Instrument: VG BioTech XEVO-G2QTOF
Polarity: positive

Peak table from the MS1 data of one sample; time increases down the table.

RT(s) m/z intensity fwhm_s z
392 171.992 1.7e2 5 -
392 223.170 1.4e2 4 -
392 525.256 4.3e2 5 -
392 278.224 1.7e2 1 -
393 589.201 3.9e2 1 1
393 507.259 1.9e2 1 -
393 182.987 1.8e2 2 -
393 139.987 1.8e2 1 -
393 167.139 1.3e2 1 -
393 186.978 1.2e2 3 -
393 115.964 1.3e2 5 -
393 110.019 4.3e2 6 -
393 111.521 2.3e2 5 -
393 148.059 2.2e2 2 -
393 147.931 2.0e2 2 -
393 149.930 1.9e2 5 -
393 113.018 1.8e2 1 -
393 190.959 1.8e2 2 -
393 293.211 1.8e2 4 -
393 156.989 1.7e2 5 -
394 186.954 1.8e2 2 -
394 157.123 1.2e2 3 -
394 449.100 2.0e2 2 -
394 337.273 2.0e2 2 -
394 223.993 1.4e2 10 -
394 130.967 2.6e2 4 -
394 199.988 1.2e2 2 -
394 90.507 2.9e2 3 -
394 128.950 2.1e2 6 -
394 707.364 2.3e2 4 -
395 171.150 1.6e2 3 -
395 197.151 1.4e2 2 -
395 139.986 1.9e2 2 -
395 185.154 1.9e2 2 -
395 277.219 2.7e2 4 -
395 188.956 1.9e2 9 -
395 130.008 3.3e2 7 -
395 449.112 2.8e2 8 -
396 171.142 1.9e2 3 -
396 223.986 1.4e2 3 -
397 312.573 1.9e2 3 -
397 326.593 1.3e2 3 -
397 143.037 1.4e2 9 -
398 147.930 1.4e2 6 -
398 536.243 1.3e2 3 -
399 544.215 4.5e2 5 -
399 836.429 1.5e2 7 -
401 253.151 1.4e2 5 -
401 192.138 1.4e2 2 -
402 828.384 1.3e2 2 -
402 197.154 1.3e2 1 -
403 169.980 1.4e2 4 -
403 112.518 1.3e2 5 -
403 509.173 1.8e2 1 -
403 90.508 2.5e2 7 -
403 113.016 1.8e2 3 -
404 184.986 4.3e2 3 -
404 541.231 3.2e2 1 -
404 558.264 1.9e2 1 -
404 91.504 1.8e2 2 -
404 559.264 1.6e2 2 -
404 495.198 3.8e2 3 -
404 293.209 1.8e2 2 -
404 130.048 1.3e2 3 -
405 163.041 4.2e2 2 -
405 185.155 1.4e2 4 -
405 579.178 3.1e2 3 -
405 586.277 2.5e2 4 -
405 153.126 2.1e2 2 -
405 183.136 1.6e2 6 -
406 163.037 4.0e2 6 -
406 586.291 3.7e2 3 -
406 493.180 3.0e2 2 -
406 337.276 1.3e2 3 -
406 509.174 2.7e2 1 -
406 186.955 1.8e2 3 -
406 253.216 1.7e2 1 -
406 579.198 2.6e2 1 -
406 580.189 1.7e2 1 -
406 503.200 1.3e2 3 -
406 111.521 3.1e2 7 -
406 557.257 1.6e2 4 -
406 131.533 1.5e2 2 -
406 111.982 1.2e2 1 -
407 184.987 3.3e2 1 -
407 528.197 2.8e2 2 -
407 169.978 2.3e2 11 -
407 223.171 1.8e2 1 -
407 112.520 1.6e2 2 -
407 293.206 1.3e2 2 -
407 541.234 2.9e2 1 -
407 523.218 2.5e2 1 -
407 223.984 1.4e2 3 -
407 544.294 1.8e2 1 -
407 102.034 1.4e2 1 -
407 90.506 2.7e2 4 -
407 529.204 1.5e2 2 -
407 142.124 1.3e2 4 -
407 493.193 1.2e2 5 -
408 110.021 2.7e2 2 -
